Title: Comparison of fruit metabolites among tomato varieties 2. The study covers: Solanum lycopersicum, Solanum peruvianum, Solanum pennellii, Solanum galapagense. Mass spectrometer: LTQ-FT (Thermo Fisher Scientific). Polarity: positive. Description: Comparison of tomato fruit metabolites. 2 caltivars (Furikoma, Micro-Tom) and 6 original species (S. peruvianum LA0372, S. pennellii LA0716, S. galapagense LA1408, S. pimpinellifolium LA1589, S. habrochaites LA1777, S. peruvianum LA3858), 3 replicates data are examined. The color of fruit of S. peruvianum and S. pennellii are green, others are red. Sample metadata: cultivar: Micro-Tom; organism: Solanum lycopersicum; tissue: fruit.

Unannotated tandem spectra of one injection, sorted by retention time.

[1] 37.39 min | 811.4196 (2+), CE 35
666.350 18
679.768 12
680.423 54
681.334 4
722.832 15
727.989 7
736.774 100
737.483 33
788.499 21
793.295 4
794.012 10
995.510 5
1065.398 5
1066.432 6
1164.498 9
1165.475 22
1166.529 6
1222.545 9

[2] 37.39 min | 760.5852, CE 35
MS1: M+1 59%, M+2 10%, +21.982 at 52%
496.243 9
504.411 20
575.545 100
577.570 4
598.492 6
662.324 13
742.135 10

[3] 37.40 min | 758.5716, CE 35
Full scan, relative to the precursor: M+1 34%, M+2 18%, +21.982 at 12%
255.031 17
298.864 13
393.388 13
443.448 26
478.372 53
496.397 67
502.571 90
503.331 11
529.357 16
573.223 33
575.465 32
581.440 17
628.438 27
658.215 100
660.632 13
675.625 24
732.240 12
740.462 75

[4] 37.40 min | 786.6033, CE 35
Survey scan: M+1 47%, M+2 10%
349.146 17
502.475 38
504.536 100
506.165 25
522.470 30
526.180 15
553.621 73
601.302 92
603.495 29
622.543 10
624.897 13
645.498 84
646.451 22
647.401 30
727.535 21
736.538 17
754.552 22
768.313 56

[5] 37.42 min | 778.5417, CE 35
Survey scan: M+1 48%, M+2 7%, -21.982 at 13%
333.842 6
443.144 11
464.342 6
469.524 9
499.753 5
500.415 100
515.359 7
518.334 65
552.453 21
559.863 13
596.273 5
638.232 8
678.488 14
680.729 9
719.376 15
758.294 4
760.351 47
761.588 9

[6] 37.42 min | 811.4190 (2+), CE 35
666.333 16
680.219 50
680.947 14
722.568 6
723.235 9
728.175 7
736.768 100
737.503 35
788.289 17
788.974 13
793.672 11
1065.429 4
1066.492 9
1164.459 9
1165.541 19
1166.491 7
1222.524 12
1223.435 5

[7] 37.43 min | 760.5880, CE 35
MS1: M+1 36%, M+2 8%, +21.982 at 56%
478.463 7
496.367 8
504.380 21
522.342 5
575.441 100
598.231 5
619.429 4
660.074 7
662.391 4
723.811 5
728.399 5
742.289 8

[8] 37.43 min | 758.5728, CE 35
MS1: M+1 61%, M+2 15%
340.848 11
443.350 9
458.411 9
496.378 42
501.488 17
502.262 52
520.312 11
528.097 12
552.231 15
564.350 35
573.316 71
610.710 11
617.190 11
658.470 100
660.444 30
694.228 13
695.584 18
740.455 52

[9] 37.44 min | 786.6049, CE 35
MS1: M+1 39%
390.899 13
478.029 17
502.588 17
522.042 25
524.381 30
553.829 100
560.355 22
575.523 17
601.568 57
603.519 13
607.257 11
620.242 23
624.312 31
630.629 11
645.145 42
645.791 12
741.388 16
768.586 21

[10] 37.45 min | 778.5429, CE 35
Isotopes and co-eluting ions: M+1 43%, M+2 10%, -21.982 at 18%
277.295 15
305.350 19
500.327 100
518.157 97
531.778 18
553.448 48
595.523 12
615.313 13
616.529 13
620.192 15
622.042 12
630.460 13
662.230 11
678.402 19
727.862 21
739.385 41
760.091 34
769.786 33

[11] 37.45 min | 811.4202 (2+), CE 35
666.232 10
667.062 6
680.245 46
681.001 16
722.827 13
723.476 6
736.775 100
737.435 29
788.488 20
793.626 9
802.162 4
995.455 4
1065.357 5
1066.471 7
1164.644 9
1165.504 17
1166.473 7
1222.497 9

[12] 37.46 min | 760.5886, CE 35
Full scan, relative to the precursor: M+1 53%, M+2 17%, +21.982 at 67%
281.887 4
478.251 13
479.372 4
496.253 10
497.043 7
504.518 7
549.085 6
575.374 100
644.305 11
662.400 6
724.183 4
742.250 14

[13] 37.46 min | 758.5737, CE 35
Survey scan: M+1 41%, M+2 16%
336.958 7
442.337 8
491.269 14
496.405 44
502.000 26
502.687 9
523.277 8
561.078 17
573.623 77
575.180 11
578.389 14
586.382 10
589.095 11
658.214 61
722.558 7
723.208 9
728.130 10
740.138 100

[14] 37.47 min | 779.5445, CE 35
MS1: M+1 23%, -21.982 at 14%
453.290 12
455.146 12
500.335 85
501.468 41
502.689 19
518.583 21
535.260 13
581.256 27
608.178 32
638.703 20
639.463 14
665.480 12
676.184 12
681.545 21
699.542 15
723.258 26
729.207 15
761.396 100

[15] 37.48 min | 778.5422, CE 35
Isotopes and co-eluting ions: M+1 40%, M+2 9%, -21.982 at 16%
354.172 17
366.401 15
497.363 10
500.233 82
518.341 100
553.426 38
566.567 11
593.240 7
595.224 24
620.153 8
622.228 17
637.471 9
656.302 13
678.600 21
719.422 11
727.288 18
760.125 18
761.501 52

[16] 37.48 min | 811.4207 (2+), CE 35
666.224 13
667.014 4
680.182 41
680.914 17
722.750 13
723.490 6
728.072 5
736.741 100
737.460 31
788.465 21
793.530 12
1065.436 4
1066.450 7
1164.734 10
1165.617 16
1166.594 5
1222.554 8

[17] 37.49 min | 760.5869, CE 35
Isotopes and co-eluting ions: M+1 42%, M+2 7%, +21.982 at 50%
478.540 4
496.443 18
504.448 8
522.415 5
554.334 4
575.500 100
644.635 6
660.480 5
662.280 13
689.643 8
742.279 15

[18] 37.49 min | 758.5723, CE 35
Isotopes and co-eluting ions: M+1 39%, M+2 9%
259.232 10
281.206 30
321.039 16
454.502 24
461.676 17
478.241 37
496.373 55
502.489 66
525.640 29
558.327 13
573.546 100
617.605 45
658.275 11
660.161 24
711.415 12
733.483 16
736.821 43
740.254 89

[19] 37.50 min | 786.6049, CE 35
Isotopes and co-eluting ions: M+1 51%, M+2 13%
453.155 13
470.506 20
477.468 21
502.446 39
504.290 54
522.342 44
524.442 25
553.817 100
601.488 79
627.091 24
645.251 59
647.505 46
674.496 19
705.292 18
739.302 25
743.646 18
755.057 18
768.175 24

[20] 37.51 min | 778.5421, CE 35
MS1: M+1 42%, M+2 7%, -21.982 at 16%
334.062 7
442.112 9
468.356 8
480.314 12
485.918 6
487.115 17
500.423 64
518.214 100
530.619 7
551.205 18
560.646 7
608.407 6
649.342 5
680.507 6
683.726 9
697.003 19
760.149 25
761.522 16

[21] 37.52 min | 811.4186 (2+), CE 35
666.197 12
679.813 10
680.455 48
681.349 5
722.869 15
728.478 6
736.779 100
737.493 36
788.348 21
789.084 10
793.691 10
1065.408 6
1066.473 6
1164.485 9
1165.604 24
1222.529 9

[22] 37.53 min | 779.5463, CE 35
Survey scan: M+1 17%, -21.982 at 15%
333.160 17
443.016 9
453.197 22
469.292 24
500.371 24
501.380 43
518.565 15
535.406 7
549.208 10
551.247 26
590.691 10
638.111 8
639.933 18
643.243 12
664.283 10
735.231 17
751.070 16
761.378 100

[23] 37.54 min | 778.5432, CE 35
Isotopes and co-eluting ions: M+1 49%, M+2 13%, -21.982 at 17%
238.141 11
442.228 10
467.808 11
469.113 26
500.319 97
518.384 100
536.445 22
551.562 21
552.653 15
570.350 14
595.312 13
619.138 13
630.369 12
644.647 13
719.460 14
734.552 17
742.848 17
760.342 58

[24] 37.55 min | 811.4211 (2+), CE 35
666.222 11
679.941 15
680.555 35
722.800 10
723.551 5
728.105 5
736.953 100
738.004 6
788.349 14
789.029 9
793.670 9
1066.456 5
1164.479 9
1165.511 16
1166.525 4
1222.560 7

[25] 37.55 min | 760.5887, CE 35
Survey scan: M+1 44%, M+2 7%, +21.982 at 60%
480.675 5
504.403 5
553.813 13
575.453 100
598.654 9
619.323 5
641.553 5
667.553 6
706.384 4
742.445 11

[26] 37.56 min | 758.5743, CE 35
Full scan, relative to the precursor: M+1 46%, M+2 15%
443.151 19
478.375 63
496.526 41
501.498 13
502.217 49
504.361 22
512.385 16
530.666 15
573.619 32
589.158 14
596.423 32
658.511 30
660.488 35
697.699 13
712.435 12
722.152 16
725.866 23
740.230 100

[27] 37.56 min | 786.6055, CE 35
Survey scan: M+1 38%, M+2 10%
317.663 9
419.051 6
502.352 9
504.294 13
522.454 28
553.554 100
554.414 20
601.330 35
603.527 14
620.904 6
627.436 6
634.145 7
636.534 6
645.557 6
648.977 6
729.566 13
754.571 6
768.841 8

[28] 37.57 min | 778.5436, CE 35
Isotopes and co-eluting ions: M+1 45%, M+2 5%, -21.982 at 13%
471.454 11
478.403 9
500.375 100
518.338 76
537.473 15
559.370 52
615.482 21
630.507 14
650.366 17
659.666 13
678.025 11
689.855 11
693.498 10
703.310 40
719.530 12
742.404 10
760.285 51
761.070 46

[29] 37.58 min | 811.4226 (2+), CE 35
666.293 7
679.839 8
680.537 47
722.868 9
736.934 100
737.846 6
788.481 23
793.376 5
1066.479 7
1164.499 4
1165.476 14
1166.575 6
1222.510 5

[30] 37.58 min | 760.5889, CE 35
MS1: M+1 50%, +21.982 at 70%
478.480 11
496.286 5
504.412 16
575.485 100
598.328 7
619.372 9
742.257 5

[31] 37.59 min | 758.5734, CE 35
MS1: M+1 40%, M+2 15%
281.130 15
374.137 40
432.284 15
478.347 32
496.517 100
502.231 31
511.381 13
573.281 54
574.771 27
575.423 41
593.316 13
658.667 11
690.488 19
711.065 11
726.138 17
730.563 17
740.264 88
745.850 46

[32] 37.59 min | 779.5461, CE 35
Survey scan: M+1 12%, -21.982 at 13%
437.693 16
469.321 23
478.391 31
485.299 18
500.247 23
501.487 61
510.841 29
518.234 84
519.183 53
525.495 20
535.354 19
551.222 31
637.823 26
651.186 36
653.680 16
676.710 23
681.497 40
761.488 100

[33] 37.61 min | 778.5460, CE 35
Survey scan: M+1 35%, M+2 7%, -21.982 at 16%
240.087 6
340.835 6
500.416 100
515.299 7
518.496 61
536.166 16
590.300 10
595.359 12
602.399 9
613.521 8
647.324 29
678.319 9
680.493 13
688.370 6
710.716 16
719.296 11
744.247 8
760.304 81

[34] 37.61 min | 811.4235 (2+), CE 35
666.264 17
680.270 55
680.929 19
722.793 14
727.807 5
728.491 6
736.766 100
737.397 29
738.007 6
788.514 24
793.751 9
802.030 6
1066.420 7
1164.560 8
1165.562 18
1166.593 8
1222.515 8

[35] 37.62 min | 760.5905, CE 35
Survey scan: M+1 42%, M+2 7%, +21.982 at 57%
478.332 12
496.018 6
504.397 19
541.518 6
553.604 7
563.455 9
575.605 100
662.391 12
704.573 4
742.289 15

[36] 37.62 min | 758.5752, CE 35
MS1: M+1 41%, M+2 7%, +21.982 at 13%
477.397 8
478.294 17
495.774 8
496.411 100
502.321 95
569.590 21
573.672 16
575.836 10
589.420 35
598.576 8
617.290 15
658.211 8
660.425 14
699.861 8
712.291 21
722.022 22
740.343 85
741.702 18

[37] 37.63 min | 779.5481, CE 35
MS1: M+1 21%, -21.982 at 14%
469.364 91
470.800 23
485.380 48
500.246 94
501.397 92
504.464 20
518.382 39
519.156 56
595.419 19
638.608 18
646.315 23
658.257 38
681.493 51
711.362 20
727.910 19
735.189 62
760.360 27
761.490 100

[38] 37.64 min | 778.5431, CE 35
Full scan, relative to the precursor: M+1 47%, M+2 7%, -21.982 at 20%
469.330 5
500.341 100
518.380 43
549.066 20
554.224 34
563.470 7
595.533 24
630.418 13
637.431 5
648.913 10
650.515 9
655.313 7
662.392 8
721.559 19
728.342 13
760.144 18
761.546 27

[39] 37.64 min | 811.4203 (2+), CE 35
666.203 12
667.041 4
680.251 58
680.977 18
722.844 14
728.222 5
736.779 100
737.487 29
788.537 24
793.554 8
1066.389 7
1164.555 10
1165.494 17
1166.471 6
1221.705 5
1222.625 7

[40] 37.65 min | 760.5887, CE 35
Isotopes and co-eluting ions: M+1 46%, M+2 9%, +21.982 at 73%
453.195 6
478.475 6
504.176 6
531.497 5
573.200 5
575.425 100
619.824 5
662.178 18
742.392 33

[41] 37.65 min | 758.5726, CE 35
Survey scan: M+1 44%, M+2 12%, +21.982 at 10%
251.091 10
363.993 15
478.273 25
496.372 100
502.287 98
560.731 11
573.562 31
575.564 20
578.195 11
599.487 17
610.673 11
617.462 17
648.543 23
658.398 42
699.422 13
712.088 18
726.430 41
740.413 77

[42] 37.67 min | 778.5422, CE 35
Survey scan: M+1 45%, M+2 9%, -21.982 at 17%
419.455 9
423.105 11
500.349 100
518.214 36
554.836 24
558.750 20
588.221 17
618.296 16
622.132 10
662.319 9
680.033 11
696.895 21
719.785 12
729.033 14
741.571 15
759.469 15
761.615 13
764.829 12

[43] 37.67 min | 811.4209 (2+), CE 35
666.271 10
680.346 53
722.817 11
723.564 4
727.827 4
736.430 25
737.057 100
788.545 18
793.195 4
793.929 9
1065.413 4
1066.509 8
1164.569 9
1165.539 17
1166.595 5
1222.539 8

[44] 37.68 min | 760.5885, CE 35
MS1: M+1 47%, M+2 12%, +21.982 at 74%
465.296 5
478.459 6
486.434 5
496.396 18
503.407 4
504.486 15
522.246 6
524.374 6
575.504 100
616.920 5
642.368 4
662.150 17
674.690 9
742.439 20

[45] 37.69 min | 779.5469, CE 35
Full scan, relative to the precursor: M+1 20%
444.093 10
454.954 9
467.198 18
469.327 13
485.458 28
500.475 27
501.455 13
504.302 7
518.359 19
519.246 15
551.335 29
584.711 14
641.495 12
655.580 9
681.707 14
743.032 41
761.322 100
762.308 23

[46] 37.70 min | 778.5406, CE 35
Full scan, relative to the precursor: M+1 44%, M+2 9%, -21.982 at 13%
367.289 10
416.884 13
423.481 10
500.412 87
502.248 12
518.377 100
549.162 42
595.724 21
620.241 28
659.865 14
670.128 7
712.380 8
734.702 10
746.534 33
750.888 16
751.556 9
760.451 24
761.540 11

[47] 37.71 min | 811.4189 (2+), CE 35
666.346 18
680.202 57
680.983 20
722.797 15
723.617 4
727.897 5
736.766 100
737.473 34
788.510 29
793.210 5
793.945 9
995.479 5
1065.480 6
1066.479 5
1164.535 8
1165.510 21
1166.494 7
1222.521 7

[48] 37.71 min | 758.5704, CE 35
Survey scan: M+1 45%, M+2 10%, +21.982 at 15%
277.038 18
348.299 8
384.330 5
390.193 5
478.401 58
496.365 88
502.557 100
573.271 9
575.662 36
617.592 21
618.455 6
658.479 25
660.079 38
676.956 9
688.689 10
697.432 31
709.195 12
740.348 36

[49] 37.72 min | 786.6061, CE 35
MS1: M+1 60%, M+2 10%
502.463 48
504.415 90
506.469 55
522.486 92
524.237 19
554.077 92
588.386 21
601.427 100
603.362 22
624.317 39
640.260 18
645.353 20
688.657 21
727.707 23
732.730 41
751.134 23
762.902 16
768.160 47

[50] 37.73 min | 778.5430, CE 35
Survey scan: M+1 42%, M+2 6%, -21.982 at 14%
265.257 13
467.360 12
500.370 100
518.401 27
534.040 8
548.102 5
554.104 30
569.369 16
590.151 18
595.654 7
608.380 6
612.077 9
638.271 7
719.269 22
726.102 15
749.189 5
759.081 11
760.253 14

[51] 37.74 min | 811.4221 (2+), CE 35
308.160 4
666.182 15
680.237 45
680.984 17
723.049 15
736.842 100
737.567 27
788.417 18
789.175 7
793.700 13
995.450 4
1065.462 6
1066.522 7
1164.641 9
1165.571 21
1166.534 6
1222.526 8

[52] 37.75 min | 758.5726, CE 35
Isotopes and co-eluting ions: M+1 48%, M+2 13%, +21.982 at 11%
303.352 13
351.918 10
390.023 10
478.423 100
496.351 67
502.396 47
520.248 19
523.423 11
543.569 12
573.387 57
594.218 15
596.465 19
660.685 11
667.411 22
668.272 14
699.302 15
711.982 21
740.224 80

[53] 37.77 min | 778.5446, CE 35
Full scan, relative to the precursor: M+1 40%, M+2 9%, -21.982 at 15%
403.970 16
455.268 9
467.206 21
500.401 100
518.349 90
548.716 25
551.347 11
562.209 10
595.577 23
608.211 10
670.586 10
709.994 10
719.581 17
728.445 55
734.242 21
742.613 8
760.204 23
761.384 29

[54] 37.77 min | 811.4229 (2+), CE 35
666.409 14
680.244 39
681.038 14
722.802 8
727.966 5
736.915 100
737.902 5
788.548 21
793.645 8
1066.455 6
1164.542 8
1165.551 17
1222.526 7

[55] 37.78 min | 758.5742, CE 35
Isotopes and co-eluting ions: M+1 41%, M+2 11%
319.083 11
337.057 8
476.810 10
478.521 39
496.417 27
502.584 29
503.472 10
510.927 13
520.205 12
573.717 42
575.746 8
612.895 8
616.520 11
617.403 16
658.408 42
699.339 19
740.329 100
741.206 18

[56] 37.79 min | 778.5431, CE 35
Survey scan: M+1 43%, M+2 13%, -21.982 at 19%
289.109 11
317.352 8
442.378 43
467.073 17
478.396 11
500.384 100
518.319 46
554.277 13
592.390 11
595.678 18
613.257 8
630.630 10
662.514 14
673.504 16
680.713 26
710.303 9
746.292 12
761.682 9

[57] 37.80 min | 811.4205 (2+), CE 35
666.087 8
666.692 7
680.234 53
681.016 17
722.933 16
728.576 5
736.783 100
737.477 32
788.292 19
789.007 8
793.714 10
802.068 4
1066.405 8
1164.464 11
1165.509 19
1166.421 8
1221.492 4
1222.465 10

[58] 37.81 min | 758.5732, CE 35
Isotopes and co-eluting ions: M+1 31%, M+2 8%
249.108 13
281.147 11
328.265 12
476.158 15
496.417 60
502.384 100
519.148 10
527.399 9
567.368 12
575.285 18
586.449 10
617.259 50
658.331 15
660.380 10
668.938 10
698.882 12
740.206 35
740.852 17

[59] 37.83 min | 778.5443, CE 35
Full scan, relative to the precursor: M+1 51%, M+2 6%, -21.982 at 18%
455.287 12
468.488 13
483.585 14
500.327 100
503.316 8
518.400 29
535.627 29
550.882 8
553.468 40
616.364 7
657.574 12
678.133 8
683.444 13
718.469 15
719.310 7
731.194 7
760.035 10
761.482 8

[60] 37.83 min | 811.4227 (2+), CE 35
666.158 15
666.946 5
680.250 50
680.972 17
722.791 11
723.438 6
727.930 5
736.750 100
737.490 36
788.498 25
793.336 6
794.106 8
1066.482 7
1164.468 9
1165.503 20
1166.547 5
1221.468 5
1222.507 9

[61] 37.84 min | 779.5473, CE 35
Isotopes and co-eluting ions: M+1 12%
391.356 18
467.067 10
471.058 11
500.353 45
501.197 29
518.344 28
519.427 27
535.505 13
551.363 16
585.026 10
596.281 20
614.652 14
638.434 15
640.454 10
681.694 13
716.013 18
743.125 12
761.457 100

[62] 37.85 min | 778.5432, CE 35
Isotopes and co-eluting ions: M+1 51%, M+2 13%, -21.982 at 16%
467.240 11
468.243 18
476.024 10
500.449 84
518.450 61
553.765 100
556.152 11
612.166 11
636.321 17
638.543 11
647.360 12
671.943 18
677.976 19
695.108 18
719.458 15
742.262 12
745.049 13
760.319 42

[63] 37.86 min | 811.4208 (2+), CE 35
665.961 5
666.580 11
680.258 52
681.015 17
722.998 17
728.630 4
736.808 100
737.476 37
788.365 15
789.093 7
793.674 9
802.044 4
1065.427 5
1066.398 8
1164.480 8
1165.511 21
1166.510 6
1222.556 8

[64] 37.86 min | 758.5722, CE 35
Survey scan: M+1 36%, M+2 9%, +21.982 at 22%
371.313 40
410.062 49
447.209 29
478.580 36
496.248 100
502.457 99
573.402 97
575.087 26
584.267 46
596.589 34
646.115 72
658.589 86
660.380 55
700.530 36
721.971 32
722.769 39
740.573 71
741.283 44

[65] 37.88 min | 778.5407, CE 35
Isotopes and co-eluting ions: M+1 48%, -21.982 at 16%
313.117 11
327.283 13
471.059 17
478.247 16
500.341 100
518.445 59
521.435 10
554.410 42
595.562 19
616.468 11
650.187 22
657.541 15
662.501 12
680.680 13
719.595 17
731.337 11
751.445 15
760.005 42

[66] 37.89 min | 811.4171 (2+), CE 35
666.198 10
667.088 5
680.282 50
680.984 14
722.925 13
727.752 4
736.782 100
737.454 40
788.341 18
788.999 10
793.520 9
995.471 4
1065.453 5
1066.461 7
1164.467 9
1165.508 19
1166.551 6
1222.514 10

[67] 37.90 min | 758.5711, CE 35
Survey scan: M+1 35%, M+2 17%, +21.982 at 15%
475.408 22
478.213 53
494.349 12
496.357 63
502.285 55
532.546 16
573.399 44
575.464 10
596.146 18
599.853 8
603.704 10
642.168 15
658.301 100
704.424 7
712.364 15
713.927 23
740.711 15
741.597 21

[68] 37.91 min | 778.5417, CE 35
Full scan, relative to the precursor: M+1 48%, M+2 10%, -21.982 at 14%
364.279 8
444.477 7
452.148 9
500.368 100
503.660 10
508.165 8
518.404 77
540.137 24
551.646 7
560.032 22
563.475 11
590.409 7
595.583 18
662.459 22
677.435 12
691.199 9
742.366 6
760.360 49

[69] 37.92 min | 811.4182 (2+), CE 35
666.110 21
680.204 58
680.946 14
722.849 18
736.843 100
737.519 30
788.333 14
789.163 8
793.687 9
802.262 5
1066.445 8
1164.568 12
1165.596 15
1166.504 5
1222.539 10

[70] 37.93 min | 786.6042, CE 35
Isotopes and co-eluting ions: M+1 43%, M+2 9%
416.271 12
429.279 18
504.466 78
513.826 12
522.422 51
538.201 12
554.472 60
601.463 85
610.669 20
624.277 16
639.753 11
645.344 57
668.306 11
670.162 9
686.773 30
754.146 16
768.327 100
769.385 10

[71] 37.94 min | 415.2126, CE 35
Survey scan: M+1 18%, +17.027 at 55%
119.098 100
126.994 13
151.096 5
247.105 8
277.021 19
279.193 5
295.077 27
396.259 9
397.286 8
406.892 7

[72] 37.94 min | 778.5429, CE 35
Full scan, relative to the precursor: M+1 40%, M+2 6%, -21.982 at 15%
442.078 9
455.464 9
469.425 6
481.340 6
500.439 100
518.189 66
535.337 5
561.450 8
595.693 26
630.488 7
647.146 11
649.165 26
659.071 8
662.610 8
688.317 13
742.667 7
746.538 8
760.080 23

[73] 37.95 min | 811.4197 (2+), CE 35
666.189 14
666.811 5
680.227 57
680.958 14
723.048 15
728.058 8
736.799 100
737.464 39
788.478 31
793.289 5
793.969 7
995.415 5
1065.509 5
1066.475 8
1164.520 11
1165.496 20
1166.482 7
1222.555 9

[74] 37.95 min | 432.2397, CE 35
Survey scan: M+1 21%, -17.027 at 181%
184.203 9
312.305 7
319.335 13
321.699 9
368.662 5
381.778 9
415.265 100
